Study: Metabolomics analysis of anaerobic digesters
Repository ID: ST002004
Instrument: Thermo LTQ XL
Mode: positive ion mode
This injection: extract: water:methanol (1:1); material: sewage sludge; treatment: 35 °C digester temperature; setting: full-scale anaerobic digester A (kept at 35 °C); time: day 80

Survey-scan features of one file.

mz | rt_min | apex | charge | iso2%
87.091 | 18.07 | 1.4e4 | - | -
101.071 | 18.08 | 6.9e4 | - | -
268.097 | 18.08 | 1.8e4 | 1 | -
105.042 | 18.08 | 1.7e4 | - | -
200.027 | 18.08 | 1.5e4 | - | -
112.896 | 18.10 | 2.0e4 | - | -
168.123 | 18.10 | 1.0e4 | - | -
164.115 | 18.12 | 3.0e4 | - | -
241.528 | 18.12 | 9.4e3 | - | -
114.892 | 18.15 | 1.3e4 | - | -
158.986 | 18.15 | 1.1e4 | - | -
480.279 | 18.20 | 1.2e4 | - | -
165.109 | 18.21 | 1.7e5 | 1 | -
178.125 | 18.21 | 2.3e4 | - | -
104.107 | 18.21 | 1.3e4 | - | -
64.015 | 18.23 | 4.1e5 | - | -
326.067 | 18.23 | 1.3e4 | - | -
286.106 | 18.23 | 1.2e4 | - | -
83.060 | 18.23 | 8.7e3 | - | -
194.546 | 18.24 | 7.6e3 | - | -
98.975 | 18.26 | 1.4e4 | - | -
114.091 | 18.26 | 1.3e4 | - | -
140.001 | 18.29 | 3.5e5 | 1 | -
192.141 | 18.29 | 4.7e4 | - | -
124.086 | 18.29 | 1.3e4 | - | -
158.986 | 18.29 | 1.1e4 | - | -
167.110 | 18.30 | 9.0e3 | - | -
414.322 | 18.33 | 1.7e4 | - | -
155.154 | 18.33 | 1.1e4 | - | -
199.001 | 18.33 | 8.6e3 | - | -
326.067 | 18.35 | 1.2e4 | - | -
223.005 | 18.35 | 8.4e3 | - | -
131.162 | 18.35 | 8.3e3 | - | -
256.952 | 18.35 | 8.2e3 | - | -
59.062 | 18.35 | 7.9e3 | - | -
358.012 | 18.36 | 8.7e3 | - | -
268.103 | 18.38 | 1.2e4 | - | -
198.950 | 18.38 | 9.5e3 | - | -
118.086 | 18.39 | 3.3e4 | - | -
286.107 | 18.39 | 1.3e4 | - | -
377.006 | 18.39 | 9.7e3 | - | -
64.015 | 18.42 | 4.2e5 | - | -
274.273 | 18.45 | 1.4e4 | - | -
117.113 | 18.45 | 1.4e4 | - | -
321.131 | 18.45 | 7.7e3 | - | -
158.985 | 18.47 | 1.1e4 | - | -
98.975 | 18.50 | 1.6e4 | - | -
74.096 | 18.51 | 1.2e5 | - | -
146.094 | 18.51 | 1.3e4 | - | -
193.143 | 18.51 | 8.5e3 | - | -
87.091 | 18.53 | 1.2e4 | - | -
193.142 | 18.53 | 1.0e4 | - | -
164.106 | 18.54 | 5.3e4 | - | -
146.093 | 18.54 | 2.6e4 | - | -
220.021 | 18.54 | 8.0e3 | - | -
158.996 | 18.56 | 1.5e5 | - | -
83.060 | 18.56 | 1.2e4 | - | -
109.076 | 18.56 | 1.1e4 | - | -
200.027 | 18.56 | 9.6e3 | - | -
64.015 | 18.57 | 4.1e5 | - | -
286.120 | 18.59 | 1.5e4 | - | -
200.019 | 18.59 | 1.3e4 | - | -
207.159 | 18.59 | 8.3e3 | - | -
88.075 | 18.60 | 8.0e4 | - | -
183.047 | 18.60 | 1.4e4 | - | -
164.079 | 18.60 | 1.3e4 | - | -
286.106 | 18.60 | 1.1e4 | - | -
64.015 | 18.62 | 4.1e5 | 1 | -
241.528 | 18.62 | 1.4e4 | - | -
166.114 | 18.62 | 1.4e4 | - | -
150.094 | 18.62 | 1.1e4 | - | -
117.113 | 18.62 | 1.1e4 | - | -
243.287 | 18.62 | 1.1e4 | - | -
181.028 | 18.63 | 3.6e5 | - | -
286.107 | 18.63 | 1.6e4 | - | -
223.005 | 18.63 | 1.2e4 | - | -
184.045 | 18.63 | 1.2e4 | - | -
391.224 | 18.63 | 9.3e3 | - | -
104.992 | 18.65 | 9.8e3 | - | -
256.946 | 18.65 | 9.3e3 | - | -
459.350 | 18.65 | 9.3e3 | - | -
112.895 | 18.66 | 2.3e4 | - | -
77.071 | 18.66 | 1.8e4 | - | -
114.091 | 18.66 | 1.3e4 | - | -
114.892 | 18.66 | 1.1e4 | - | -
60.057 | 18.66 | 9.8e3 | - | -
330.336 | 18.66 | 9.2e3 | - | -
124.095 | 18.71 | 1.1e4 | - | -
164.099 | 18.72 | 9.8e3 | - | -
262.981 | 18.72 | 8.6e3 | - | -
267.171 | 18.74 | 1.2e4 | - | -
165.109 | 18.75 | 2.1e5 | - | -
101.071 | 18.75 | 6.1e4 | - | -
120.966 | 18.75 | 4.8e4 | - | -
286.119 | 18.75 | 2.8e4 | - | -
268.097 | 18.75 | 2.5e4 | - | -
105.042 | 18.75 | 2.2e4 | - | -
158.984 | 18.75 | 1.8e4 | - | -
195.122 | 18.75 | 1.7e4 | - | -
82.970 | 18.75 | 1.6e4 | - | -
66.149 | 18.75 | 1.5e4 | - | -
194.545 | 18.75 | 1.4e4 | - | -
464.306 | 18.75 | 1.4e4 | - | -
139.989 | 18.75 | 1.4e4 | - | -
164.140 | 18.75 | 1.4e4 | - | -
139.991 | 18.75 | 1.3e4 | - | -
391.284 | 18.75 | 1.3e4 | - | -
268.103 | 18.75 | 1.0e4 | - | -
104.107 | 18.77 | 1.4e4 | - | -
524.305 | 18.78 | 1.3e4 | - | -
288.117 | 18.78 | 1.2e4 | - | -
503.375 | 18.78 | 8.0e3 | - | -
112.896 | 18.80 | 1.8e4 | - | -
64.015 | 18.81 | 3.8e5 | - | -
146.093 | 18.81 | 2.5e4 | - | -
87.091 | 18.81 | 1.1e4 | - | -
109.076 | 18.81 | 8.5e3 | - | -
80.993 | 18.83 | 1.1e4 | - | -
328.320 | 18.83 | 7.9e3 | - | -
325.073 | 18.84 | 1.7e4 | - | -
105.042 | 18.84 | 1.4e4 | - | -
146.099 | 18.84 | 9.2e3 | - | -
289.113 | 18.86 | 7.9e3 | - | -
64.015 | 18.87 | 4.2e5 | - | -
287.116 | 18.87 | 9.9e4 | - | -
208.990 | 18.89 | 9.7e3 | - | -
165.109 | 18.90 | 1.9e5 | - | -
74.096 | 18.90 | 1.2e5 | - | -
81.987 | 18.90 | 4.6e4 | - | -
77.071 | 18.90 | 2.2e4 | - | -
59.062 | 18.90 | 1.1e4 | - | -
155.154 | 18.90 | 1.1e4 | - | -
81.044 | 18.90 | 7.9e3 | - | -
178.125 | 18.92 | 2.2e4 | - | -
164.117 | 18.92 | 1.9e4 | - | -
146.094 | 18.92 | 1.4e4 | - | -
158.985 | 18.92 | 1.1e4 | - | -
267.172 | 18.92 | 1.0e4 | - | -
98.975 | 18.92 | 1.0e4 | - | -
167.110 | 18.92 | 8.9e3 | - | -
420.280 | 18.92 | 7.8e3 | - | -
167.963 | 18.93 | 1.1e4 | - | -
83.060 | 18.93 | 1.0e4 | - | -
302.305 | 18.98 | 8.4e3 | - | -
330.336 | 18.99 | 1.1e4 | - | -
199.001 | 18.99 | 9.3e3 | - | -
165.050 | 18.99 | 8.3e3 | - | -
61.047 | 18.99 | 8.3e3 | - | -
326.068 | 19.01 | 1.5e4 | - | -
164.106 | 19.02 | 4.7e4 | - | -
98.975 | 19.04 | 1.4e4 | - | -
79.988 | 19.04 | 1.1e4 | - | -
286.119 | 19.05 | 2.7e4 | - | -
59.073 | 19.05 | 1.1e4 | - | -
59.047 | 19.05 | 9.8e3 | - | -
503.376 | 19.05 | 7.7e3 | - | -
287.116 | 19.07 | 9.2e4 | - | -
80.993 | 19.07 | 1.2e4 | - | -
213.934 | 19.07 | 1.1e4 | - | -
168.122 | 19.07 | 7.7e3 | - | -
139.990 | 19.07 | 7.7e3 | - | -
114.091 | 19.08 | 1.1e4 | - | -
158.996 | 19.11 | 9.2e4 | - | -
104.992 | 19.11 | 1.9e4 | - | -
302.305 | 19.11 | 9.6e3 | - | -
398.002 | 19.11 | 8.4e3 | - | -
64.015 | 19.12 | 3.8e5 | - | -
165.109 | 19.12 | 2.3e5 | 1 | -
378.321 | 19.12 | 8.8e3 | - | -
325.072 | 19.15 | 1.4e4 | - | -
124.087 | 19.15 | 1.1e4 | - | -
243.287 | 19.15 | 9.4e3 | - | -
193.143 | 19.15 | 9.0e3 | - | -
289.113 | 19.15 | 8.8e3 | - | -
158.012 | 19.17 | 7.7e4 | - | -
200.026 | 19.17 | 3.5e4 | - | -
105.042 | 19.17 | 1.2e4 | - | -
56.049 | 19.17 | 8.3e3 | - | -
96.921 | 19.18 | 1.3e4 | - | -
83.060 | 19.20 | 1.0e4 | - | -
464.305 | 19.20 | 8.6e3 | - | -
164.140 | 19.23 | 1.0e4 | - | -
64.015 | 19.24 | 4.0e5 | - | -
95.060 | 19.24 | 7.9e3 | - | -
325.071 | 19.26 | 1.6e4 | - | -
406.202 | 19.27 | 8.0e3 | - | -
181.028 | 19.29 | 3.0e5 | - | -
112.895 | 19.29 | 2.5e4 | - | -
286.105 | 19.29 | 1.2e4 | - | -
87.091 | 19.33 | 7.9e3 | - | -
164.117 | 19.35 | 1.9e4 | - | -
98.975 | 19.35 | 1.5e4 | - | -
213.934 | 19.36 | 9.9e3 | - | -
109.076 | 19.36 | 9.7e3 | - | -
286.121 | 19.38 | 1.3e4 | - | -
150.094 | 19.38 | 1.3e4 | - | -
69.044 | 19.38 | 7.7e3 | - | -
164.114 | 19.39 | 4.8e4 | - | -
274.274 | 19.41 | 1.4e4 | - | -
406.202 | 19.41 | 8.0e3 | - | -
